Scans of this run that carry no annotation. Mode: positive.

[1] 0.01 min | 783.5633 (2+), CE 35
m/z = 173.459, 239.255, 798.344, 396.508, 454.527, 547.021, 194.880, 159.520, 150.795
INTENSITY = 1.000, 0.089, 0.087, 0.084, 0.076, 0.074, 0.073, 0.064, 0.060

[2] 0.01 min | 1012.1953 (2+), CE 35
m/z = 173.458, 548.914, 1225.071, 1732.160, 888.682, 675.135, 678.917, 529.394, 215.925, 161.144
INTENSITY = 1.000, 0.203, 0.193, 0.183, 0.182, 0.173, 0.172, 0.169, 0.158, 0.155

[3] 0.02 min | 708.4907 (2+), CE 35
m/z = 708.493, 173.462, 663.454, 495.266, 607.391, 439.204, 551.329, 691.462, 133.086, 147.080
INTENSITY = 1.000, 0.513, 0.454, 0.340, 0.310, 0.243, 0.235, 0.177, 0.149, 0.076

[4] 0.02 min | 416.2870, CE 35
m/z = 133.086, 89.060, 371.229, 69.038, 109.119
INTENSITY = 1.000, 0.667, 0.555, 0.385, 0.378

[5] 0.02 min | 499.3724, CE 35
m/z = 362.867, 164.921, 89.060, 418.261, 346.897, 128.038, 148.196, 157.937, 196.912, 232.203
INTENSITY = 1.000, 0.800, 0.759, 0.643, 0.589, 0.586, 0.577, 0.573, 0.572, 0.548

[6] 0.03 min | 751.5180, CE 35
m/z = 751.518, 540.905, 599.676, 509.008, 652.193, 426.708, 185.804, 321.284, 304.063, 110.103
INTENSITY = 1.000, 0.077, 0.077, 0.073, 0.071, 0.068, 0.066, 0.065, 0.063, 0.048

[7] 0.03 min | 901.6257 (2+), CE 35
m/z = 173.459, 147.358, 147.368, 147.347, 603.535, 147.386, 660.322, 448.468, 667.864, 892.419
INTENSITY = 1.000, 0.505, 0.284, 0.220, 0.216, 0.205, 0.193, 0.192, 0.180, 0.177

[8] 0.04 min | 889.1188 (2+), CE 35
m/z = 173.458, 173.468, 1170.274, 1036.747, 224.824, 265.185, 345.665, 281.943, 258.588, 438.582
INTENSITY = 1.000, 0.141, 0.092, 0.086, 0.079, 0.077, 0.075, 0.071, 0.070, 0.068

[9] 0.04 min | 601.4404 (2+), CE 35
m/z = 173.458, 133.086, 585.451, 417.260, 452.302, 177.112, 249.371, 585.696, 533.163, 265.204
INTENSITY = 1.000, 0.481, 0.175, 0.163, 0.154, 0.153, 0.148, 0.148, 0.145, 0.142

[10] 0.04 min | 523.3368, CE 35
m/z = 89.060, 133.086, 151.974, 203.060, 357.693, 406.691, 275.302, 181.808, 132.158, 408.424
INTENSITY = 1.000, 0.991, 0.664, 0.641, 0.611, 0.596, 0.596, 0.578, 0.557, 0.544

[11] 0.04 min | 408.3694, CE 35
m/z = 195.122, 89.060, 71.086, 293.922, 164.921, 87.047, 81.091, 238.817, 82.966, 333.322
INTENSITY = 1.000, 0.826, 0.569, 0.512, 0.496, 0.493, 0.475, 0.472, 0.433, 0.401

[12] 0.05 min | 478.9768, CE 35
m/z = 133.086, 89.060, 397.982, 104.038
INTENSITY = 1.000, 0.857, 0.578, 0.568

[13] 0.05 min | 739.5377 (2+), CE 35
m/z = 173.461, 147.357, 147.367, 147.377, 147.337, 342.743, 370.189, 147.347, 192.281, 1226.879
INTENSITY = 1.000, 0.387, 0.246, 0.207, 0.175, 0.143, 0.141, 0.136, 0.134, 0.132

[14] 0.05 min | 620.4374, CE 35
m/z = 620.441, 89.060, 133.086, 603.410, 277.216, 233.190, 121.065, 491.287, 414.357, 392.720
INTENSITY = 1.000, 0.527, 0.462, 0.409, 0.336, 0.290, 0.203, 0.183, 0.178, 0.164

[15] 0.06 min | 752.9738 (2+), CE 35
m/z = 173.459, 735.489, 133.086, 1077.116, 282.760, 222.375, 182.849, 314.790, 147.613, 143.632
INTENSITY = 1.000, 0.190, 0.122, 0.084, 0.077, 0.071, 0.071, 0.066, 0.065, 0.062

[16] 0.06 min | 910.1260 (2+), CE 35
m/z = 173.465, 173.455, 1743.868, 1174.684, 441.790, 208.292, 548.487, 1226.070, 400.117, 344.484
INTENSITY = 1.000, 0.466, 0.136, 0.131, 0.129, 0.122, 0.118, 0.118, 0.113, 0.107

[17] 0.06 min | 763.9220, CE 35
m/z = 89.060, 527.662, 670.248, 140.133
INTENSITY = 1.000, 0.989, 0.876, 0.622

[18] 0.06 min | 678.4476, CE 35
m/z = 522.149, 130.980, 89.059, 138.941, 136.900, 220.260, 394.855, 198.936, 100.851
INTENSITY = 1.000, 0.908, 0.877, 0.850, 0.825, 0.822, 0.820, 0.816, 0.804

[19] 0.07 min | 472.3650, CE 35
m/z = 133.086, 89.060, 472.365, 374.254, 243.863
INTENSITY = 1.000, 0.950, 0.936, 0.871, 0.793

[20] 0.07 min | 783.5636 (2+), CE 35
m/z = 173.457, 147.361, 173.466, 147.352, 1521.053, 1522.051, 147.342, 147.371, 1092.266, 702.643
INTENSITY = 1.000, 0.760, 0.575, 0.421, 0.369, 0.353, 0.284, 0.282, 0.273, 0.263

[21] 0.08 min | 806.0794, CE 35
m/z = 89.060, 133.086, 699.763, 661.217, 345.064, 334.317, 297.237, 335.749, 628.037, 512.049
INTENSITY = 1.000, 0.910, 0.596, 0.588, 0.581, 0.571, 0.566, 0.536, 0.530, 0.521

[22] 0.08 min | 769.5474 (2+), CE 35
m/z = 173.464, 133.086, 177.112, 173.454, 769.550, 221.139, 341.342, 199.125, 1257.905, 1163.132
INTENSITY = 1.000, 0.804, 0.663, 0.194, 0.188, 0.186, 0.144, 0.139, 0.137, 0.122

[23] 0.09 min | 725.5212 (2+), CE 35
m/z = 173.464, 133.086, 173.455, 177.112, 221.138, 1262.113, 801.926, 383.590, 965.580, 850.381
INTENSITY = 1.000, 0.733, 0.384, 0.335, 0.202, 0.138, 0.127, 0.120, 0.120, 0.116

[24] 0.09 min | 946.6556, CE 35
m/z = 133.086, 852.417, 802.957, 276.272, 556.914, 197.861, 548.273, 472.037, 148.907, 125.000
INTENSITY = 1.000, 0.576, 0.566, 0.540, 0.533, 0.501, 0.477, 0.453, 0.344, 0.340

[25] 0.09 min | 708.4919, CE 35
m/z = 708.501, 663.461, 607.399, 495.271, 133.087, 551.333, 383.144, 439.206, 89.060, 645.370
INTENSITY = 1.000, 0.629, 0.547, 0.541, 0.429, 0.417, 0.406, 0.352, 0.314, 0.218

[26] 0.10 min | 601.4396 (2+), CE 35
m/z = 173.458, 133.086, 417.259, 134.089, 1141.487, 751.299, 177.112, 1003.208, 741.459, 233.765
INTENSITY = 1.000, 0.460, 0.174, 0.163, 0.134, 0.124, 0.110, 0.110, 0.109, 0.107

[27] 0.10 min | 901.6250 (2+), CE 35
m/z = 173.460, 1246.033, 623.068, 362.276, 355.916, 179.903, 163.281
INTENSITY = 1.000, 0.126, 0.114, 0.104, 0.099, 0.090, 0.084

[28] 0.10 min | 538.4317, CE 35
m/z = 89.060, 283.263, 133.086, 300.711, 97.089, 92.899, 92.997, 118.949
INTENSITY = 1.000, 0.979, 0.609, 0.428, 0.416, 0.415, 0.405, 0.373

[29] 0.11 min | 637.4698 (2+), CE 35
m/z = 173.464, 173.455, 133.086, 297.683, 1024.491, 275.005, 308.497, 316.612, 209.591, 283.059
INTENSITY = 1.000, 0.295, 0.198, 0.178, 0.158, 0.146, 0.144, 0.137, 0.134, 0.133

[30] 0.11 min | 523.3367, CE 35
m/z = 89.060, 133.086, 456.939, 253.894, 436.181, 239.922
INTENSITY = 1.000, 0.659, 0.500, 0.472, 0.469, 0.461

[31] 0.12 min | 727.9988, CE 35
m/z = 89.060, 133.087, 199.995, 504.010, 162.114, 313.877, 444.906
INTENSITY = 1.000, 0.790, 0.465, 0.462, 0.440, 0.432, 0.420

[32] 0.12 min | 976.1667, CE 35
m/z = 843.451, 289.767, 618.497, 382.005, 780.779, 686.366, 282.990, 237.235, 145.116, 102.141
INTENSITY = 1.000, 0.933, 0.921, 0.893, 0.878, 0.862, 0.839, 0.734, 0.601, 0.443

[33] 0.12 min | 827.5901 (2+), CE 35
m/z = 173.460, 827.583, 502.080, 1496.112, 1505.541, 465.358, 190.859, 656.133, 350.213, 399.898
INTENSITY = 1.000, 0.090, 0.072, 0.069, 0.068, 0.067, 0.065, 0.064, 0.062, 0.061

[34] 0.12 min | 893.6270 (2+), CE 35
m/z = 173.465, 147.363, 173.455, 147.353, 147.343, 402.269, 836.969, 1460.901, 147.371, 1130.223
INTENSITY = 1.000, 0.757, 0.431, 0.353, 0.294, 0.283, 0.281, 0.267, 0.266, 0.254

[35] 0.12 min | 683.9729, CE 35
m/z = 89.060, 469.306, 591.824, 85.097, 535.071
INTENSITY = 1.000, 0.847, 0.832, 0.791, 0.673

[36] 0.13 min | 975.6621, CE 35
m/z = 843.177, 848.606, 608.014, 552.153, 366.311, 174.966, 119.142, 131.886
INTENSITY = 1.000, 0.944, 0.943, 0.869, 0.868, 0.804, 0.786, 0.565

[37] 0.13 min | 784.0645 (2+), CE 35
m/z = 173.466, 173.456, 133.086, 247.879, 1260.015, 336.439, 530.156, 295.866, 415.057, 177.112
INTENSITY = 1.000, 0.980, 0.327, 0.241, 0.213, 0.210, 0.199, 0.190, 0.180, 0.170

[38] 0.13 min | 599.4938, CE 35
m/z = 133.086, 89.060, 599.491, 479.863, 491.551, 177.112, 93.913, 224.989, 525.694, 295.910
INTENSITY = 1.000, 0.787, 0.451, 0.397, 0.393, 0.372, 0.366, 0.347, 0.340, 0.336

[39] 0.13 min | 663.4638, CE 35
m/z = 663.464, 495.267, 551.329, 439.205, 607.390, 383.142, 327.078, 419.302, 368.859, 204.037
INTENSITY = 1.000, 0.376, 0.275, 0.241, 0.233, 0.160, 0.137, 0.076, 0.056, 0.054

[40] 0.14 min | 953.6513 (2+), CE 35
m/z = 173.462, 1476.243, 523.825, 548.721, 269.092, 368.576, 238.655, 159.857, 320.768, 313.049
INTENSITY = 1.000, 0.104, 0.100, 0.090, 0.086, 0.085, 0.083, 0.083, 0.079, 0.078

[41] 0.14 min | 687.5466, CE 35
m/z = 687.549, 89.060, 133.086, 181.130, 557.568, 141.902, 217.911
INTENSITY = 1.000, 0.928, 0.649, 0.463, 0.454, 0.399, 0.385

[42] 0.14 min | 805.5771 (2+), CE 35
m/z = 173.460, 1566.608, 614.637, 313.059, 328.747, 544.557, 146.149, 396.090, 355.642, 241.218
INTENSITY = 1.000, 0.099, 0.097, 0.094, 0.094, 0.086, 0.085, 0.085, 0.083, 0.083

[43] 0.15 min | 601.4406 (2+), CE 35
m/z = 173.458, 133.086, 173.467, 221.138, 585.447, 177.112, 678.984, 767.201, 505.744, 577.951
INTENSITY = 1.000, 0.420, 0.272, 0.214, 0.201, 0.189, 0.135, 0.132, 0.131, 0.126

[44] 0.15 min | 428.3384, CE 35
m/z = 173.459, 147.363, 147.353, 89.060, 147.372, 147.343, 103.039, 147.381, 229.458, 96.231
INTENSITY = 1.000, 0.392, 0.358, 0.238, 0.213, 0.174, 0.135, 0.126, 0.121, 0.120

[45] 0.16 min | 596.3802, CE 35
m/z = 89.060, 242.045, 189.237, 216.247, 80.004
INTENSITY = 1.000, 0.589, 0.571, 0.570, 0.516

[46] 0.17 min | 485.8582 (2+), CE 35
m/z = 173.457, 173.465, 133.086, 173.451, 663.413, 785.885, 736.826, 626.545, 926.931, 182.720
INTENSITY = 1.000, 0.701, 0.442, 0.276, 0.211, 0.209, 0.192, 0.189, 0.185, 0.173

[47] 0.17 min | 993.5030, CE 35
m/z = 913.978, 747.914, 658.436, 571.976, 393.673, 231.105, 546.745, 401.820, 295.973, 564.856
INTENSITY = 1.000, 0.972, 0.919, 0.846, 0.781, 0.732, 0.731, 0.725, 0.721, 0.712

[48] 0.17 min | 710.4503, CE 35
m/z = 89.060, 133.087, 87.045, 710.456, 638.527, 618.068, 163.841, 330.692, 609.756, 126.035
INTENSITY = 1.000, 0.801, 0.462, 0.440, 0.329, 0.323, 0.308, 0.299, 0.281, 0.277

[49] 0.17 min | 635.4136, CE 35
m/z = 635.417, 172.820, 285.793, 278.008, 242.021, 276.994, 259.169, 208.095, 402.360, 276.787
INTENSITY = 1.000, 0.317, 0.312, 0.311, 0.300, 0.297, 0.295, 0.289, 0.289, 0.283

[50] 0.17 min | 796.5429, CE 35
m/z = 796.544, 769.673, 339.220, 479.491, 293.869, 89.060, 182.100, 104.009
INTENSITY = 1.000, 0.393, 0.328, 0.293, 0.284, 0.271, 0.228, 0.162

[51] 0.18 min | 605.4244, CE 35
m/z = 605.423, 216.027, 306.186, 584.572, 163.121, 129.990, 207.952, 409.775, 204.209
INTENSITY = 1.000, 0.085, 0.082, 0.078, 0.075, 0.073, 0.070, 0.068, 0.065

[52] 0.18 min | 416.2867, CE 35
m/z = 89.060, 371.229, 341.796, 150.082, 133.086, 265.750, 165.123, 180.085, 307.191, 97.967
INTENSITY = 1.000, 0.475, 0.464, 0.453, 0.396, 0.389, 0.372, 0.371, 0.359, 0.334

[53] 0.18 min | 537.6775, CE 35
m/z = 89.060, 133.086, 335.162, 282.912, 305.317, 167.983
INTENSITY = 1.000, 0.730, 0.521, 0.513, 0.488, 0.462

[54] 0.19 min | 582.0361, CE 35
m/z = 89.060, 133.086, 112.041, 467.208, 192.810, 74.951, 302.049, 127.005, 171.874
INTENSITY = 1.000, 0.968, 0.610, 0.597, 0.562, 0.521, 0.495, 0.472, 0.467

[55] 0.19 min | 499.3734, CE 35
m/z = 164.920, 294.879, 89.060, 89.057, 133.086, 362.866, 223.229, 98.944, 347.155, 133.092
INTENSITY = 1.000, 0.830, 0.800, 0.489, 0.468, 0.457, 0.398, 0.384, 0.371, 0.351

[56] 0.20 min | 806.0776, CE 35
m/z = 89.060, 382.206, 293.103, 159.979, 252.026, 109.958, 89.919
INTENSITY = 1.000, 0.608, 0.607, 0.578, 0.500, 0.366, 0.304

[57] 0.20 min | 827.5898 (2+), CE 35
m/z = 173.462, 147.360, 147.341, 147.350, 147.379, 1494.688, 1407.331, 827.584, 695.149, 1102.060
INTENSITY = 1.000, 0.391, 0.232, 0.200, 0.170, 0.164, 0.160, 0.159, 0.156, 0.148

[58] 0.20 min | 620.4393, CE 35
m/z = 620.442, 89.060, 133.086, 603.409, 277.216, 100.068, 187.804, 131.994
INTENSITY = 1.000, 0.441, 0.406, 0.344, 0.256, 0.168, 0.151, 0.131

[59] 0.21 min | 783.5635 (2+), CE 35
m/z = 173.462, 1521.059, 1522.047, 133.086, 672.983, 262.309, 741.426, 911.447, 312.764, 356.722
INTENSITY = 1.000, 0.130, 0.130, 0.089, 0.075, 0.068, 0.067, 0.066, 0.065, 0.065

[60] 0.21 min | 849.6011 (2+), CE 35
m/z = 173.461, 1654.122, 314.392, 286.379, 608.239, 809.652, 675.277, 182.615, 234.443, 140.744
INTENSITY = 1.000, 0.121, 0.115, 0.097, 0.096, 0.093, 0.090, 0.083, 0.082, 0.078

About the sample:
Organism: Homo sapiens
Acquired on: Obitrap ID-X Tribrid
Study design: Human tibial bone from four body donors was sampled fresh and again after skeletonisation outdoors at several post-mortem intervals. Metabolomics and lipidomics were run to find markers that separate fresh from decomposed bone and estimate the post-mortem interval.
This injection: method: reversed-phase C18, positive ESI, lipidomics; decomposition stage: Fresh; time: 2-10 days (fresh, pre-placement); material: tibial bone; clinical group: deceased body donor
Dataset: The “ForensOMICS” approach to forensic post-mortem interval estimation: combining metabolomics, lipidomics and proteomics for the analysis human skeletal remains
